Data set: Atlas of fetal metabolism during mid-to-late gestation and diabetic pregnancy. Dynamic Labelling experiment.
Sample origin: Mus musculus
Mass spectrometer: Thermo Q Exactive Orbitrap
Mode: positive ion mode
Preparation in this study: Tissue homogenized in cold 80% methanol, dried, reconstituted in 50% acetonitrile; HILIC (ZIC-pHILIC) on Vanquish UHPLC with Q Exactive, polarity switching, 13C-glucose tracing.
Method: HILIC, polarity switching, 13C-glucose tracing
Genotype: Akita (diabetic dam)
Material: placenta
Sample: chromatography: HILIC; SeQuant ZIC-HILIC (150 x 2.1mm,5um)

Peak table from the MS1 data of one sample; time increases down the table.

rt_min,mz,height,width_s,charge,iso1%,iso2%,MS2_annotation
1.75,830.565,2.4e5,18,1,48,-,
1.75,700.569,2.2e5,18,-,-,-,
1.75,766.571,2.1e5,18,1,43,-,
1.75,854.566,1.7e5,15,1,60,-,
1.75,91.236,1.6e5,15,-,-,-,
1.75,279.231,1.4e5,15,-,-,-,
1.75,81.070,1.3e5,15,-,-,-,
1.75,137.096,1.3e5,24,-,-,-,
1.75,813.613,1.2e5,21,-,-,-,
1.75,768.585,1.2e5,18,-,-,-,
1.75,154.122,1.1e5,12,-,-,-,
1.75,171.101,1.1e5,15,-,-,-,
1.75,794.601,9.9e4,18,-,-,-,
1.75,97.065,9.3e4,21,-,-,-,
1.75,828.547,8.8e4,21,-,-,-,
1.75,790.570,8.4e4,18,-,-,-,
1.75,97.100,8.1e4,18,-,-,-,
1.80,282.278,5.2e8,15,1,20,2,
1.80,280.263,8.2e7,12,1,20,5,
1.80,563.549,8.0e7,12,1,39,9,
1.80,256.263,3.9e7,12,1,18,1,
1.80,284.294,2.1e7,15,1,20,2,
1.80,561.533,1.7e7,12,1,40,-,
1.80,265.252,1.3e7,15,1,20,-,C18H33O+
1.80,263.236,1.3e7,12,1,18,-,
1.80,537.533,1.2e7,12,1,39,-,C34H69N2O2+
1.80,387.179,4.7e6,12,1,25,-,C22H27O6+
1.80,247.241,4.7e6,12,1,22,-,C18H31+
1.80,782.566,3.3e6,21,1,53,29,
1.80,245.226,3.2e6,12,1,19,-,
1.80,304.260,2.6e6,15,1,19,-,
1.80,758.566,2.1e6,21,1,50,-,PC 34:2; C42H80NO8P [M+H]+
1.80,278.247,2.1e6,12,1,19,28,
1.80,298.273,2.0e6,12,1,19,-,
1.80,810.597,1.7e6,24,1,48,18,PC 38:4; C46H84NO8P [M+H]+
1.80,296.257,1.6e6,12,1,28,-,
1.80,198.185,1.5e6,12,1,16,-,
1.80,184.169,1.5e6,12,1,9,-,
1.80,302.244,1.4e6,12,1,20,-,
1.80,559.518,1.3e6,12,1,38,-,
1.80,535.518,1.2e6,12,-,-,-,
1.80,212.200,1.2e6,12,-,-,-,
1.80,404.205,1.1e6,12,-,-,-,
1.80,170.153,1.1e6,15,-,-,-,
1.80,786.598,1.1e6,24,1,47,21,
1.80,70.569,1.0e6,12,-,-,-,
1.80,142.122,9.6e5,12,-,-,-,
1.80,105.070,8.1e5,12,-,-,-,
1.80,245.185,7.8e5,9,-,-,-,
1.80,240.231,7.6e5,12,-,-,-,
1.80,149.132,7.2e5,12,-,-,-,
1.80,135.116,7.0e5,15,-,-,-,
1.80,734.566,6.9e5,21,1,45,-,
1.80,320.254,6.7e5,12,-,-,-,
1.80,297.289,6.3e5,15,-,-,-,
1.80,294.241,6.3e5,12,-,-,-,
1.80,511.518,6.3e5,9,-,-,-,
1.80,732.551,6.3e5,21,1,35,-,
1.80,482.322,5.8e5,9,1,24,-,
1.80,163.148,5.1e5,12,-,-,-,
1.80,71.085,4.7e5,12,-,-,-,
1.80,834.598,4.6e5,21,1,49,22,
1.80,438.296,4.6e5,9,-,-,-,
1.80,83.085,4.5e5,12,-,-,-,
1.80,210.185,4.4e5,12,-,-,-,
1.80,121.101,4.0e5,12,-,-,-,
1.80,224.200,3.8e5,12,-,-,-,
1.80,139.111,3.4e5,12,-,-,-,
1.80,318.239,3.3e5,12,-,-,-,
1.80,177.163,3.3e5,12,-,-,-,
1.80,261.221,3.2e5,12,-,-,-,
1.80,179.179,3.2e5,12,-,-,-,
1.80,267.122,2.9e5,9,-,-,-,
1.80,137.132,2.9e5,12,-,-,-,
1.80,325.320,2.6e5,12,-,-,-,
1.80,123.117,2.6e5,18,-,-,-,
1.80,111.080,2.6e5,15,-,-,-,
1.80,254.247,2.5e5,9,-,-,-,
1.80,191.179,2.5e5,12,-,-,-,
1.80,119.085,2.5e5,12,-,-,-,
1.80,151.148,2.3e5,12,-,-,-,
1.80,226.179,2.2e5,15,-,-,-,
1.80,181.158,2.1e5,15,-,-,-,
1.80,70.820,2.1e5,12,-,-,-,
1.80,175.148,2.0e5,12,-,-,-,
1.80,121.065,2.0e5,9,-,-,-,
1.80,153.127,2.0e5,15,-,-,-,
1.80,161.132,2.0e5,12,-,-,-,
1.80,526.290,1.9e5,9,-,-,-,
1.80,147.116,1.9e5,15,-,-,-,
1.80,100.076,1.8e5,15,-,-,-,
1.80,168.138,1.7e5,12,-,-,-,
1.80,189.163,1.7e5,9,-,-,-,
1.80,111.117,1.6e5,15,-,-,-,
1.80,193.158,1.5e5,18,-,-,-,
1.80,792.585,1.5e5,15,-,-,-,
1.80,85.100,1.5e5,12,-,-,-,
1.80,70.065,1.4e5,12,-,-,-,
1.80,165.127,1.2e5,12,-,-,-,
1.80,151.111,1.2e5,18,-,-,-,
1.80,179.142,1.1e5,15,-,-,-,
1.80,81.069,1.1e5,12,-,-,-,
1.80,205.194,1.1e5,12,-,-,-,
1.80,313.142,1.1e5,31,-,-,-,
1.80,86.059,9.9e4,12,-,-,-,
1.80,84.284,8.6e4,18,-,-,-,
1.85,228.231,3.4e6,12,1,15,-,
1.85,200.200,2.6e6,12,-,-,-,
1.85,703.572,2.1e6,15,1,40,10,
1.85,760.581,1.1e6,21,1,42,15,
1.85,283.117,9.8e5,12,-,-,-,
1.85,701.556,6.4e5,15,1,38,-,
1.85,243.182,4.8e5,12,-,-,-,
1.85,401.158,4.7e5,9,-,-,-,
1.85,119.049,2.6e5,18,-,-,-,
1.85,158.154,1.9e5,15,-,-,-,
1.85,86.951,8.8e4,21,-,-,-,
1.90,524.369,1.3e7,9,1,27,5,LPC 18:0; C26H54NO7P [M+H]+
1.90,544.338,2.0e6,9,1,28,-,
1.90,163.132,1.4e6,9,-,-,-,
1.90,448.341,9.3e5,9,-,-,-,
1.90,426.356,8.6e5,9,-,-,-,
1.90,428.372,8.0e5,9,1,24,-,
1.90,568.338,6.8e5,9,-,-,-,
1.90,424.341,5.6e5,9,-,-,-,
1.90,107.070,2.7e5,9,-,-,-,
1.90,184.073,1.8e5,18,-,-,-,
1.90,725.555,1.7e5,15,-,-,-,
1.90,212.164,1.4e5,18,-,-,-,
1.90,123.080,1.4e5,21,-,-,-,
1.90,520.506,1.1e5,24,-,-,-,
1.90,757.554,9.9e4,21,-,-,-,
1.90,805.552,9.7e4,24,-,-,-,
1.95,496.338,2.1e7,12,1,27,5,LPC 16:0; C24H50NO7P [M+H]+
1.95,518.320,2.2e6,12,-,-,-,LPC 16:0; C24H50NO7P [M+Na]+
1.95,172.133,2.0e6,12,1,10,-,
1.95,520.339,2.0e6,12,-,-,-,
1.95,400.341,2.0e6,9,1,25,-,
1.95,522.354,1.7e6,12,1,30,-,
1.95,372.310,1.3e6,9,-,-,-,
1.95,546.351,1.3e6,12,1,34,-,
1.95,155.106,8.5e5,12,1,8,-,
1.95,173.117,3.4e5,9,-,-,-,
1.95,104.107,3.4e5,9,-,-,-,C5H14NO+
1.95,180.101,1.7e5,9,-,-,-,
1.95,345.204,1.1e5,9,-,-,-,
1.95,647.457,9.2e4,28,1,44,-,
1.95,276.195,7.7e4,19,-,-,-,
2.00,370.294,6.9e5,9,-,-,-,
2.00,217.154,4.8e5,13,-,-,-,
2.00,344.278,3.8e5,10,-,-,-,
2.00,158.117,3.6e5,13,-,-,-,
2.00,120.081,2.6e5,13,-,-,-,
2.00,234.133,2.1e5,10,-,-,-,
2.00,204.123,2.1e5,10,-,-,-,
2.00,166.086,1.9e5,13,-,-,-,
2.00,141.091,9.8e4,13,-,-,-,
2.06,203.139,2.3e6,13,-,-,-,
2.06,233.149,3.6e5,10,-,-,-,
2.06,99.055,3.1e5,16,-,-,-,
2.06,86.097,3.0e5,13,-,-,-,
2.06,170.117,2.2e5,13,-,-,-,
2.06,237.123,2.2e5,10,-,-,-,
2.06,239.138,1.9e5,19,-,-,-,
2.06,184.133,1.6e5,13,-,-,-,
2.06,132.102,1.3e5,13,-,-,-,
2.06,152.070,1.2e5,16,-,-,-,
2.06,91.054,9.9e4,28,-,-,-,
2.06,150.058,9.0e4,13,-,-,-,
2.06,144.102,8.6e4,19,-,-,-,
2.11,212.094,6.0e6,36,1,7,5,C7H18NO4S+
2.11,234.076,9.6e5,26,1,8,4,
2.11,171.112,7.1e5,54,1,9,-,C8H15N2O2+
2.11,219.133,2.0e5,10,-,-,-,
2.11,300.289,1.6e5,19,-,-,-,
2.11,194.084,1.5e5,39,-,-,-,
2.11,330.226,1.4e5,10,-,-,-,
2.11,148.042,1.2e5,20,-,-,-,
2.11,190.049,7.6e4,16,-,-,-,
2.11,193.094,7.5e4,26,-,-,-,
2.16,128.953,6.4e5,106,-,-,-,
2.16,88.076,9.2e4,111,-,-,-,
2.16,234.917,8.2e4,67,-,-,-,
2.16,233.091,8.0e4,23,1,13,-,
2.16,250.050,7.9e4,30,-,-,-,
2.22,258.169,1.1e5,54,1,12,-,CAR 6:1; C13H23NO4 [M+H]+
2.27,181.025,2.5e5,13,-,-,-,C5H10O5P+
2.44,298.096,3.8e5,23,1,12,4,5'-methylthioadenosine; C11H15N5O3S [M+H]+
2.44,144.982,2.4e5,14,-,-,-,
2.44,146.980,1.0e5,14,-,-,-,
2.61,136.039,1.4e5,20,1,7,-,
2.66,123.055,2.9e7,17,1,0,-,
2.66,124.058,2.1e6,17,1,3,-,
2.72,154.049,1.7e5,27,1,8,-,
2.72,134.027,1.6e5,17,-,-,-,
2.84,153.065,1.5e6,24,1,7,-,C7H8N2O2 [M+H]+
2.90,168.065,7.3e4,24,1,8,-,C8H10NO3+
2.95,246.169,3.5e5,47,1,12,-,
2.95,134.027,2.1e5,20,1,4,-,
2.95,191.048,1.5e5,40,1,6,5,C6H11N2O3S+
2.95,134.060,9.2e4,14,-,-,-,
2.95,302.195,8.5e4,60,-,-,-,
3.06,220.117,9.8e5,27,1,9,1,pantothenic acid; C9H17NO5 [M+H]+
3.17,240.101,3.4e5,30,1,15,40,
3.17,326.377,2.2e5,30,1,21,3,C22H48N [M]+
3.17,202.179,1.0e5,19,1,11,-,
3.17,151.061,9.0e4,26,1,6,-,
3.28,232.153,5.6e5,40,1,14,11,C11H22NO4+
3.39,268.103,9.4e5,26,1,11,2,
3.39,103.054,7.6e4,36,-,-,-,
3.44,141.065,2.1e5,50,1,6,-,
3.50,114.055,1.6e5,50,1,7,7,
3.55,276.179,3.8e5,49,1,13,2,CAR 6:0;O; C13H25NO5 [M+H]+
3.66,136.061,4.2e5,23,1,5,-,C5H6N5+
3.66,319.139,8.6e4,26,1,17,-,
3.77,204.043,2.6e5,26,1,7,-,C6H10N3O3S+
3.82,120.081,1.6e7,13,1,9,-,C8H10N+
3.82,166.086,1.3e7,13,1,10,-,C9H11NO2 [M+H]+
3.82,114.066,4.2e6,22,1,4,-,
3.82,210.049,3.1e5,13,-,-,-,
3.82,149.059,3.0e5,13,-,-,-,
3.82,193.094,1.3e5,13,-,-,-,
3.82,228.097,1.2e5,29,1,12,-,
3.82,130.049,1.1e5,13,-,-,-,
3.88,166.072,3.1e5,23,1,6,2,
3.93,218.138,2.2e6,36,-,-,-,
3.93,219.141,6.8e5,33,1,24,4,
3.93,332.330,7.5e4,36,1,24,-,
3.98,158.117,8.3e6,29,1,9,-,
3.98,198.087,1.5e5,29,1,10,8,
4.04,241.154,1.2e5,55,1,11,-,
4.04,84.045,1.0e5,13,-,-,-,
4.04,138.054,9.5e4,26,1,7,-,
4.04,318.190,8.7e4,42,1,14,-,
4.10,255.090,2.0e6,26,1,10,4,
4.15,137.045,9.5e6,16,1,6,-,
4.15,86.097,1.3e6,10,1,9,-,
4.15,159.027,9.4e5,26,1,5,-,
4.15,175.001,3.7e5,26,1,5,8,
4.15,138.042,1.4e5,16,-,-,-,
4.15,200.127,1.3e5,29,-,-,-,
4.15,104.071,9.9e4,49,-,-,-,
4.21,162.075,5.7e6,20,1,8,2,Glutamic acid gamma methyl ester; C6H11NO4 [M+H]+
4.21,130.050,1.3e6,20,1,8,3,
4.21,116.070,9.7e5,16,1,7,1,C5H10NO2+
4.21,145.049,4.6e5,16,1,8,-,
4.21,84.045,2.3e5,13,1,5,-,
4.21,206.039,7.5e4,20,-,-,-,
4.26,209.091,5.3e5,16,1,11,-,Kynurenine; C10H12N2O3 [M+H]+
4.26,192.065,2.9e5,16,1,12,-,
4.26,112.051,1.6e5,20,-,-,-,
4.26,136.075,1.0e5,16,-,-,-,
4.26,184.057,1.0e5,16,-,-,-,
4.26,144.095,8.8e4,13,-,-,-,
4.31,132.102,7.0e6,23,1,7,-,
4.31,86.097,3.1e6,36,1,6,-,
4.31,178.086,1.4e5,29,-,-,-,
4.31,176.065,1.1e5,23,-,-,-,
4.37,217.067,2.5e5,19,1,8,-,
4.42,144.101,1.7e7,22,1,8,-,
4.42,262.164,1.6e6,29,1,12,1,CAR 5:0;O; C12H23NO5 [M+H]+
4.42,88.076,8.9e4,45,-,-,-,
4.47,250.050,4.7e5,22,1,6,-,
4.47,145.049,3.6e5,23,-,-,-,
4.47,204.130,1.8e5,22,-,-,-,
4.47,76.076,1.2e5,22,-,-,-,
4.53,204.122,5.7e7,25,1,13,21,C9H18NO4+
4.53,150.058,2.2e6,16,-,-,-,
4.53,133.031,1.1e6,16,1,6,-,
4.53,186.112,3.5e5,16,-,-,-,
4.53,205.120,1.7e5,25,-,-,-,
4.53,85.028,1.6e5,16,-,-,-,
4.53,85.029,1.6e5,19,-,-,-,
4.53,152.054,8.3e4,12,-,-,-,
4.58,137.045,3.7e6,13,1,6,1,
4.58,307.042,2.0e6,16,1,11,6,
4.58,291.069,7.6e5,19,1,11,-,
4.58,104.053,4.5e5,16,-,-,-,
4.58,204.132,3.6e5,25,-,-,-,
4.58,113.115,3.6e5,70,-,-,-,
4.58,79.022,1.5e5,416,-,-,-,
4.58,147.056,7.4e4,16,-,-,-,
4.63,118.099,2.9e5,25,-,-,-,
4.63,269.087,2.2e5,22,-,-,-,
4.63,303.190,1.1e5,15,-,-,-,
4.68,120.090,1.9e6,27,1,7,-,
4.68,118.079,5.5e5,27,-,-,-,
4.68,118.076,2.5e5,27,-,-,-,
4.68,118.052,9.0e4,24,-,-,-,
4.73,257.146,3.4e6,22,1,11,-,C10H22N2NaO4+
4.73,118.081,2.8e6,18,1,3,-,
4.73,118.090,2.6e6,21,-,-,-,
4.73,188.070,1.4e6,15,1,13,-,
4.73,118.080,8.9e5,27,1,11,-,
4.73,321.200,8.8e5,16,1,21,26,
4.73,205.096,6.6e5,15,-,-,-,
4.73,118.093,6.4e5,21,-,-,-,
4.73,236.162,1.6e5,21,-,-,-,
4.78,235.164,2.3e7,18,1,10,1,
4.78,140.068,1.3e6,22,1,7,-,
4.78,118.092,1.2e6,27,-,-,-,
4.78,491.303,3.1e5,18,1,20,-,
4.78,118.097,2.8e5,27,-,-,-,
4.78,118.074,2.5e5,24,-,-,-,
4.78,118.066,2.1e5,21,-,-,-,
4.78,374.224,1.1e5,15,-,-,-,
4.84,118.086,4.3e8,27,1,0,-,
4.84,119.089,2.4e7,27,1,8,1,
4.84,156.042,1.7e6,24,1,7,7,
4.84,273.120,1.3e6,21,1,14,8,
4.88,118.090,3.1e6,30,-,-,-,
4.88,118.082,3.0e6,30,1,3,3,
4.88,218.138,1.2e5,27,-,-,-,
4.94,144.927,2.7e5,64,-,-,-,
4.94,118.069,1.1e5,24,-,-,-,
4.99,248.148,2.7e6,25,1,12,7,CAR 4:0;O; C11H21NO5 [M+H]+
4.99,138.054,1.3e6,9,1,14,-,
5.09,138.054,2.4e6,17,1,8,-,C7H8NO2+
5.20,170.092,1.9e6,20,1,8,1,C7H12N3O2+
5.20,115.050,1.0e6,17,1,5,-,
5.20,133.060,7.1e5,20,1,4,-,
5.20,166.086,6.0e5,23,1,9,-,
5.20,124.087,3.4e5,13,1,6,-,C6H10N3+
5.20,90.055,3.1e5,20,1,4,-,
5.25,72.081,1.1e6,17,1,6,-,
5.25,112.051,1.6e5,20,1,5,-,
5.25,282.047,7.5e4,17,1,10,-,
5.31,212.094,4.6e6,56,1,7,4,C7H18NO4S+
5.31,104.071,6.4e5,20,1,4,-,
5.31,194.084,9.2e4,59,-,-,-,
5.37,188.127,2.0e5,23,1,9,-,C9H18NO3+
5.37,114.091,1.5e5,17,-,-,-,
5.37,148.096,1.2e5,30,1,7,-,
5.42,160.901,4.4e5,39,1,1,14,
5.48,130.086,8.1e5,20,1,6,-,
5.48,176.875,4.1e5,23,-,-,-,
5.48,190.012,9.8e4,17,-,-,-,
5.48,144.101,9.1e4,13,1,6,-,
5.48,178.873,9.0e4,23,-,-,-,
5.54,176.128,3.7e5,23,1,8,18,C8H18NO3+
5.54,216.122,1.2e5,26,1,12,-,
5.54,203.138,1.1e5,26,1,10,-,
5.54,198.123,8.2e4,23,1,12,15,
5.54,88.076,8.2e4,49,-,-,-,
5.59,182.081,2.2e6,17,1,10,-,C9H11NO3 [M+H]+
5.59,136.075,1.0e6,17,1,8,-,C8H10NO+
5.59,165.054,9.6e5,17,1,9,-,
5.59,123.044,4.0e5,14,1,7,-,
5.59,119.049,2.6e5,14,1,8,-,
5.59,166.072,2.1e5,17,1,6,-,
5.59,147.044,1.6e5,17,1,9,-,C9H7O2+
5.59,234.133,1.6e5,23,1,16,5,
5.59,166.053,1.2e5,14,-,-,-,
5.59,192.122,8.2e4,23,1,9,-,
5.64,70.066,3.0e5,10,-,-,-,
5.64,189.123,1.7e5,17,1,9,-,
5.70,224.112,1.1e5,16,1,21,-,
5.75,116.070,3.4e7,19,1,0,2,
5.75,117.074,2.3e6,19,1,6,5,
5.75,112.896,1.5e6,16,-,-,-,
5.75,70.066,6.2e5,13,1,8,3,
5.75,114.893,5.1e5,16,-,-,-,
5.75,152.056,2.4e5,16,1,4,-,
5.75,284.098,1.4e5,13,1,9,-,
5.75,96.922,1.2e5,19,-,-,-,
5.81,160.096,1.1e6,19,1,7,-,
5.81,322.053,1.5e5,16,1,10,4,
5.81,247.057,1.0e5,16,-,-,-,
5.86,96.928,1.7e5,10,-,-,-,
5.86,100.076,8.8e4,23,-,-,-,
5.91,146.081,5.1e5,16,1,6,-,
5.91,259.091,2.1e5,13,-,-,-,
5.91,152.070,7.5e4,16,-,-,-,
5.97,175.107,6.4e5,13,-,-,-,
5.97,143.081,3.5e5,13,-,-,-,
5.97,262.127,2.2e5,13,-,-,-,CAR 4:1;O2; C11H19NO6 [M+H]+
5.97,174.148,2.2e5,16,-,-,-,
5.97,144.927,1.7e5,28,-,-,-,
6.02,190.143,4.0e5,18,-,-,-,
6.02,162.898,2.3e5,34,-,-,-,
6.07,160.901,1.6e6,27,-,-,-,
6.07,162.129,1.7e5,24,-,-,-,
6.07,314.786,1.7e5,24,-,-,-,
6.07,282.118,1.1e5,25,-,-,-,
6.12,162.119,3.8e6,24,1,6,81,
6.12,162.105,3.6e6,24,-,-,-,
6.12,162.106,2.8e6,21,-,-,-,
6.12,162.121,1.5e6,24,1,15,52,
6.12,102.091,9.2e5,24,1,6,-,
6.12,162.101,7.4e5,24,-,-,-,
6.12,162.089,5.8e5,18,-,-,-,
6.12,103.039,4.6e5,24,-,-,-,
6.12,96.928,2.9e5,37,-,-,-,
6.12,298.812,1.7e5,24,-,-,-,
6.12,85.028,1.2e5,18,-,-,-,
6.12,216.867,1.1e5,21,-,-,-,
6.12,138.919,8.0e4,53,-,-,-,
6.16,162.112,5.5e8,24,1,8,1,C7H16NO3+
6.16,176.875,5.1e6,24,-,-,-,
6.16,163.109,2.0e6,24,1,7,-,
